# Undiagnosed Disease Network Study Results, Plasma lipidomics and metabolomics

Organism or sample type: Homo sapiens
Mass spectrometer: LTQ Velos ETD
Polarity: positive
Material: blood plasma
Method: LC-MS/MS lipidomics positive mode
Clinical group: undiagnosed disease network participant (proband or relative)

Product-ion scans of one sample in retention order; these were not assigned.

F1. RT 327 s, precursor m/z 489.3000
217.032:4 313.251:3 319.108:6 320.113:14 321.115:12 375.172:10 376.175:65 377.178:100 391.795:9 409.805:6 432.238:5 433.241:21

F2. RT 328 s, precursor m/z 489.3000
376.190:8 377.178:13 431.417:5 432.298:31 433.239:100

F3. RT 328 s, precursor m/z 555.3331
241.119:5 281.006:6 295.037:7 335.213:6 353.180:5 365.243:7 383.208:10 397.256:5 423.287:7 425.281:13 436.985:6 457.013:26 467.208:10 477.394:5 481.223:6 487.265:13 493.075:7 494.988:18 497.211:10 517.162:5 519.457:17 523.363:6 536.085:8 537.217:100 538.322:45 546.690:9 547.294:9 555.340:89

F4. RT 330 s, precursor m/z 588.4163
273.139:16 276.118:22 311.090:12 352.171:46 370.183:13 373.261:20 418.490:12 460.492:15 487.292:22 488.597:15 489.921:59 491.092:12 493.343:15 503.103:22 514.299:20 525.332:31 527.676:16 528.860:63 530.297:15 531.150:34 532.214:14 547.176:13 553.347:31 569.521:18 570.508:100 571.436:73 572.323:13 579.278:14

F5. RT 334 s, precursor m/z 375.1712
263.047:45 319.109:100 375.172:64

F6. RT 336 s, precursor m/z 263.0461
81.113:4 104.986:4 109.018:2 119.028:2 121.073:3 123.045:5 137.083:5 139.100:3 141.068:5 149.123:3 163.165:18 165.114:12 167.196:4 178.959:3 183.105:3 185.014:5 198.111:3 203.215:5 205.191:11 220.067:3 221.106:8 244.199:2 245.206:100 246.035:3

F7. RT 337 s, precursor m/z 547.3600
152.996:2 252.048:3 282.978:3 284.936:4 329.184:3 345.171:2 397.190:3 402.485:7 406.343:2 431.154:3 449.062:6 473.226:2 483.214:2 484.411:7 485.269:4 487.132:100 488.179:17 489.133:5 490.098:3 502.826:2 506.107:2 511.210:7 512.228:2 515.263:3 528.370:3 529.251:40 530.318:32 538.734:3

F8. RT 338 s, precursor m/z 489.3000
319.109:4 320.112:14 321.116:12 375.171:9 376.175:62 377.178:100 391.794:6 409.807:3 432.239:7 433.241:21

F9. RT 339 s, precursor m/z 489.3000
376.161:8 377.129:13 431.450:4 432.254:31 433.179:100

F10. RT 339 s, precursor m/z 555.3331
281.982:10 313.313:8 327.280:5 339.375:6 347.277:6 365.390:7 393.217:6 395.071:7 429.341:7 451.326:8 457.177:20 468.339:6 471.342:13 484.310:6 487.196:18 493.153:9 495.183:22 496.967:12 510.512:6 511.312:6 512.477:21 518.545:7 519.392:15 525.324:7 527.296:8 537.298:100 538.318:34 545.777:10

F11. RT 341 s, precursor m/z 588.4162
265.309:10 312.285:14 325.353:11 345.129:10 355.174:9 385.981:10 403.198:17 425.265:13 456.300:10 458.438:17 489.153:10 490.216:28 503.097:15 514.524:12 525.420:16 528.237:25 529.280:52 530.462:29 531.189:28 545.269:13 546.169:14 547.305:24 552.417:13 553.334:24 566.267:12 570.529:100 571.425:47 579.878:22

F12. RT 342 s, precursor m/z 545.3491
199.174:30 229.150:10 267.228:9 316.166:16 412.325:12 416.281:34 432.077:16 433.268:31 469.417:11 485.087:100 485.855:11 513.292:5 517.405:10 527.412:68 528.286:22

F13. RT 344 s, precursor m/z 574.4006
150.135:8 186.058:7 331.159:15 351.291:10 357.391:7 373.065:11 375.231:7 378.324:10 399.392:9 431.329:30 453.163:24 474.406:8 476.334:22 485.265:17 487.215:100 488.251:59 503.087:8 516.185:7 520.416:19 528.860:7 537.504:14 538.492:9 543.407:8 546.346:12 555.400:37 556.407:44 557.302:18 566.003:13

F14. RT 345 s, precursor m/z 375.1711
263.047:45 319.109:100 375.172:64

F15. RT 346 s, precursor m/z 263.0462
98.018:5 108.999:8 113.063:5 121.054:13 123.056:14 137.923:4 140.171:4 143.942:6 147.099:9 149.119:13 151.038:13 159.136:4 161.181:11 165.185:8 169.007:5 175.087:15 177.154:7 179.098:6 181.074:5 203.142:8 205.068:8 217.196:11 219.168:7 225.097:9 227.262:7 234.961:9 245.308:100 246.194:9

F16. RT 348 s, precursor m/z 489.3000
319.110:3 320.113:14 321.115:13 375.170:10 376.176:68 377.178:100 432.236:5 433.241:20

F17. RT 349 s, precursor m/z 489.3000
376.125:9 377.112:13 431.231:3 432.225:33 433.153:100

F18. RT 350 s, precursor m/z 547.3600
123.035:3 265.858:2 267.331:3 281.234:3 285.180:3 311.239:3 399.413:3 417.272:3 418.175:4 432.284:4 459.473:3 462.261:3 485.159:2 487.231:100 488.342:33 489.404:3 493.386:2 503.331:4 504.405:4 505.294:2 511.514:8 512.390:6 515.443:3 528.390:4 529.458:33 530.375:32 538.655:24 539.545:2

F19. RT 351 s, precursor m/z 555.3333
160.117:7 203.089:7 207.099:10 265.333:5 267.194:7 297.099:5 313.293:6 321.320:6 325.210:6 335.260:8 341.243:9 381.267:5 397.428:5 419.201:6 425.218:5 457.141:26 459.130:8 465.373:6 487.506:14 495.293:8 512.456:7 513.258:8 519.347:8 531.279:13 537.260:100 538.348:32 546.711:7 547.329:6

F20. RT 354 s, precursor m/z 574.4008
175.111:6 183.190:4 227.115:13 329.148:5 351.227:9 353.162:13 375.149:8 382.313:5 420.738:12 423.378:4 425.163:5 431.144:22 440.278:3 452.291:24 455.181:13 459.199:6 473.214:13 486.355:24 487.147:100 488.124:32 504.209:3 518.236:5 528.283:8 538.151:17 541.289:4 555.458:12 556.293:25 557.404:4

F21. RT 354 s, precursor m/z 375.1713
263.047:46 319.109:100 375.172:65

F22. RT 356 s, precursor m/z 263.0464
77.005:4 127.016:1 149.047:6 161.073:4 165.122:3 171.142:3 175.186:5 181.043:5 183.076:17 184.193:2 184.864:6 203.085:3 205.978:3 217.141:9 218.970:3 231.033:2 245.161:62 263.046:100

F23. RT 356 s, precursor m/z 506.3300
90.035:4 119.960:5 163.132:4 184.073:6 217.221:4 217.228:4 263.030:9 278.728:5 354.701:6 372.734:5 373.128:5 375.145:10 376.174:40 377.179:60 407.104:5 432.238:32 433.241:100 436.463:5 489.304:62

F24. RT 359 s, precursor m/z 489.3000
97.042:2 118.107:2 159.957:2 206.940:2 218.809:2 240.217:2 263.036:3 319.107:4 320.112:17 321.115:20 375.146:6 375.175:10 376.175:67 377.178:100 431.220:3 432.238:3 433.241:12 446.186:3

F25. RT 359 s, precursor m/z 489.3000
376.159:9 377.151:13 431.334:4 432.265:31 433.207:100

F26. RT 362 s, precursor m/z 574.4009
131.169:3 144.959:3 279.071:7 296.040:3 302.282:9 316.251:9 319.195:2 335.115:5 369.081:3 431.187:13 432.053:5 464.318:4 469.219:2 474.144:9 480.417:16 487.187:100 488.325:33 500.298:4 511.345:6 520.369:5 541.366:17 555.296:12 556.344:9 557.349:14 565.787:25

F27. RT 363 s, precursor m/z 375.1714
263.047:45 319.109:100 375.172:61

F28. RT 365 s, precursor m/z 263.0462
69.081:4 83.092:8 109.089:3 121.055:3 123.163:7 133.045:13 136.855:28 147.037:8 149.155:4 151.187:8 155.174:10 163.193:32 165.114:20 167.050:2 181.179:9 183.141:15 205.149:8 209.174:3 227.038:9 231.212:7 245.117:100 245.889:4

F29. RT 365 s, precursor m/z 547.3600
175.072:8 284.954:8 319.192:6 323.119:6 357.147:5 364.247:4 373.653:4 391.096:4 411.159:6 413.471:6 433.238:4 449.178:11 459.314:5 479.190:15 483.812:5 487.115:100 488.245:22 489.404:4 491.246:8 493.370:7 503.240:4 504.228:6 511.164:11 515.312:9 528.273:5 529.377:48 530.296:43 538.509:9

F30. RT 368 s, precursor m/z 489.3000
376.120:7 377.145:14 431.237:3 432.177:34 433.141:100 471.288:8 472.230:71

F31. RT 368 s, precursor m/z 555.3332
181.083:5 277.223:7 313.367:6 341.231:6 365.231:4 413.351:4 427.523:7 435.270:6 445.285:4 457.218:12 461.225:5 463.166:5 467.338:4 470.197:5 471.278:6 492.954:12 495.170:20 497.157:15 501.529:5 509.357:5 511.357:6 519.412:23 520.431:5 523.201:12 537.340:100 538.326:36 547.153:4 547.938:6

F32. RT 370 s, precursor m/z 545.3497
134.000:13 199.248:19 249.255:14 258.198:17 281.060:17 283.976:16 301.026:16 305.258:30 357.136:27 371.209:14 404.433:19 421.167:22 463.435:19 481.520:16 483.384:28 484.244:29 485.237:49 486.147:47 489.042:67 489.707:12 499.407:15 500.265:11 503.117:14 508.319:15 509.425:23 526.198:25 527.385:100 528.330:24

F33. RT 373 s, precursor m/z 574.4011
278.800:7 288.199:7 351.236:12 364.127:9 383.167:8 385.261:9 389.315:12 429.324:7 435.275:7 448.207:13 452.240:9 459.200:12 465.314:13 471.242:8 481.198:19 487.212:22 488.279:9 489.133:7 511.228:8 514.160:10 516.316:29 537.579:14 538.443:32 539.384:15 542.276:15 555.396:70 556.436:100 557.383:23

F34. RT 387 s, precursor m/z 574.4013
279.145:6 361.091:6 388.403:10 425.386:8 433.310:6 444.350:12 445.366:6 457.240:7 463.383:5 465.440:8 476.160:6 485.460:7 489.165:7 490.156:6 514.287:9 515.216:18 516.210:100 519.326:9 520.386:8 528.280:7 537.411:6 538.378:17 539.281:17 543.560:6 555.457:65 556.348:95 557.340:56 565.255:35

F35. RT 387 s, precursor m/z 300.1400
97.031:7 99.015:12 106.106:16 109.935:12 157.010:12 160.038:6 165.036:7 167.965:15 171.116:7 172.930:22 177.005:8 180.149:15 188.205:6 190.164:11 195.023:14 199.014:18 207.173:7 236.271:10 240.089:19 245.008:6 255.200:20 256.181:6 258.168:8 264.258:29 265.111:8 282.090:67 283.099:100 284.351:10

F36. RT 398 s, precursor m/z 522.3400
104.107:4 184.073:100 185.077:41 186.078:28 458.407:4 468.393:2 486.403:2 504.335:4

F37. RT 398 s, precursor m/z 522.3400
184.012:77 185.019:35 186.033:23 457.340:3 468.393:2 485.390:4 486.450:5 502.282:3 503.365:17 504.295:100

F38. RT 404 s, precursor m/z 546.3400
104.107:40 105.110:12 125.000:2 167.979:5 184.073:100 185.077:36 185.990:3 186.078:24 485.204:8 503.216:3 528.335:9 546.346:20

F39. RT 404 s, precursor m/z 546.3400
183.992:26 185.002:10 186.004:4 485.235:4 526.381:4 527.294:60 528.267:100 529.284:39

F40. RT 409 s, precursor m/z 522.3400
104.107:43 105.110:15 184.073:100 185.077:40 186.078:28 339.281:2 504.335:12 522.346:30

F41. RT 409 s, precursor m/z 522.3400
184.003:23 184.994:10 186.002:6 502.263:4 503.295:23 504.278:100

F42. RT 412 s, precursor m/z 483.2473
104.107:30 105.110:3 146.982:23 184.073:80 185.077:7 258.110:2 299.258:2 337.274:11 439.221:2 464.313:8 465.318:3 483.248:100

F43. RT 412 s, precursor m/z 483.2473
104.026:15 146.866:8 183.994:35 184.948:3 337.335:6 359.192:8 439.169:3 464.251:100 465.246:53

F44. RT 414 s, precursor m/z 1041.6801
104.107:60 105.110:10 125.000:4 184.073:100 185.077:18 186.078:5 258.110:2 502.329:7 503.333:9 504.335:5 520.340:31 521.343:49 522.346:32

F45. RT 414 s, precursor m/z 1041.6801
502.193:8 503.228:14 504.220:9 520.241:57 521.236:100 522.226:61 534.289:3 535.237:8 536.236:4 542.222:2 623.312:13 624.338:24 625.302:22

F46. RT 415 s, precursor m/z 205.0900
104.071:14 104.901:12 105.073:9 147.079:11 149.096:19 149.132:13 171.087:8 174.185:9 189.954:9 205.087:100

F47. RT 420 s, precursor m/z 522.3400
104.107:43 105.110:14 167.980:10 184.073:100 185.077:42 186.078:27 339.279:2 461.204:39 504.335:13 522.346:30

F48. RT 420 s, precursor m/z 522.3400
184.026:15 184.985:5 186.088:5 461.118:35 502.300:4 504.273:100

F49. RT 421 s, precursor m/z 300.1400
98.126:8 105.978:5 112.026:4 114.103:4 123.021:4 162.075:4 166.028:4 168.008:7 175.985:6 189.085:6 194.824:19 197.063:10 198.193:9 210.012:7 212.172:23 214.936:8 223.237:5 225.189:3 225.796:7 234.295:8 240.151:15 241.095:4 244.209:4 245.276:5 264.067:5 272.215:17 282.232:100 283.145:77

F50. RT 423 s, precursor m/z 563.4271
247.167:12 339.251:100 563.428:34

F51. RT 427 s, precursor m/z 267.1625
97.124:6 123.119:16 124.989:10 139.051:9 149.042:5 161.090:6 165.120:15 169.058:42 169.984:7 171.119:7 175.996:11 177.081:9 179.037:14 183.081:6 185.051:6 193.098:9 203.182:14 207.080:15 209.028:21 211.151:16 221.207:12 225.077:10 231.196:19 239.219:6 248.184:11 249.104:100 250.139:9 258.717:6
